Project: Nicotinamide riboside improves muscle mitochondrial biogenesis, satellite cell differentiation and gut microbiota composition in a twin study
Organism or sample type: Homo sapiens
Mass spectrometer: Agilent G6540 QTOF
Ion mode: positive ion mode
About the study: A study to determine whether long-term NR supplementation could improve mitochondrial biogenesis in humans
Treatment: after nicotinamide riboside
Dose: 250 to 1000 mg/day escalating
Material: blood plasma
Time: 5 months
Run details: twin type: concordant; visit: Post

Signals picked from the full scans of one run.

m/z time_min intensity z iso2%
582.404 0.44 2.1e3 - -
579.335 0.44 1.1e3 - -
427.358 0.45 2.3e3 - -
385.348 0.45 2.1e3 - -
256.227 0.45 2.0e3 - -
602.330 0.45 1.7e3 - -
634.350 0.45 1.7e3 - -
271.146 0.46 2.0e3 - -
427.285 0.46 1.9e3 - -
214.181 0.46 1.7e3 - -
301.219 0.46 1.7e3 - -
413.229 0.46 1.3e3 - -
641.543 0.47 2.3e3 - -
491.371 0.47 2.0e3 - -
564.314 0.47 1.8e3 - -
497.423 0.47 1.7e3 - -
541.450 0.47 1.6e3 - -
378.324 0.47 1.6e3 - -
163.075 0.47 1.3e3 - -
319.285 0.47 1.2e3 - -
446.249 0.48 1.6e3 - -
317.211 0.48 1.6e3 - -
658.510 0.48 1.4e3 - -
210.159 0.48 9.8e2 - -
318.155 0.49 1.9e3 - -
644.493 0.49 1.9e3 - -
639.326 0.49 1.4e3 - -
293.212 0.49 1.4e3 - -
752.375 0.50 2.3e3 - -
563.215 0.50 2.3e3 - -
59.048 0.50 1.9e3 - -
152.107 0.50 1.8e3 - -
311.222 0.50 1.6e3 - -
129.102 0.50 8.7e2 - -
578.284 0.51 2.2e3 - -
810.414 0.51 1.7e3 - -
123.098 0.51 1.4e3 - -
506.262 0.51 1.4e3 - -
677.299 0.51 1.3e3 - -
938.460 0.51 1.1e3 - -
494.263 0.51 1.1e3 - -
428.338 0.51 1.0e3 - -
808.397 0.51 1.0e3 - -
172.133 0.51 9.7e2 - -
852.424 0.51 9.1e2 - -
794.392 0.51 6.6e2 - -
575.315 0.52 1.9e3 1 -
940.474 0.52 1.8e3 1 -
638.340 0.52 1.8e3 - -
708.347 0.52 1.6e3 - -
710.360 0.52 1.5e3 - -
767.389 0.52 1.2e3 - -
580.298 0.52 1.2e3 - -
348.172 0.52 7.7e2 - -
884.446 0.53 2.4e3 1 -
882.436 0.53 2.3e3 1 -
840.423 0.53 2.2e3 1 -
768.399 0.53 2.1e3 - -
754.385 0.53 1.9e3 1 -
1070.536 0.53 1.6e3 1 -
838.412 0.53 1.6e3 1 -
439.382 0.53 1.5e3 - -
733.365 0.53 1.3e3 - -
282.279 0.53 1.3e3 - -
753.378 0.53 1.3e3 - -
181.133 0.53 1.2e3 - -
1068.521 0.53 1.1e3 - -
153.129 0.53 1.1e3 - -
1198.584 0.53 9.8e2 - -
696.347 0.53 9.6e2 - -
982.489 0.53 7.9e2 - -
668.344 0.53 7.5e2 - -
615.243 0.54 2.3e3 - -
898.462 0.54 2.2e3 1 -
284.116 0.54 2.1e3 - -
968.471 0.54 1.9e3 1 -
923.012 0.54 1.9e3 - -
559.275 0.54 1.7e3 - -
1200.599 0.54 1.6e3 - -
691.351 0.54 1.6e3 - -
242.176 0.54 1.5e3 - -
896.447 0.54 1.5e3 - -
824.402 0.54 1.4e3 - -
826.412 0.54 1.2e3 - -
678.332 0.54 1.1e3 - -
1098.536 0.54 1.1e3 - -
760.387 0.54 8.3e2 - -
394.207 0.54 7.6e2 - -
812.401 0.54 7.6e2 - -
565.566 0.54 6.9e2 - -
410.201 0.54 5.9e2 - -
347.313 0.54 5.5e2 - -
1028.523 0.55 2.4e3 1 -
970.484 0.55 2.1e3 - -
926.460 0.55 2.1e3 1 -
1014.508 0.55 2.0e3 1 -
257.222 0.55 1.8e3 - -
307.200 0.55 1.7e3 - -
148.112 0.55 1.6e3 - -
489.233 0.55 1.4e3 - -
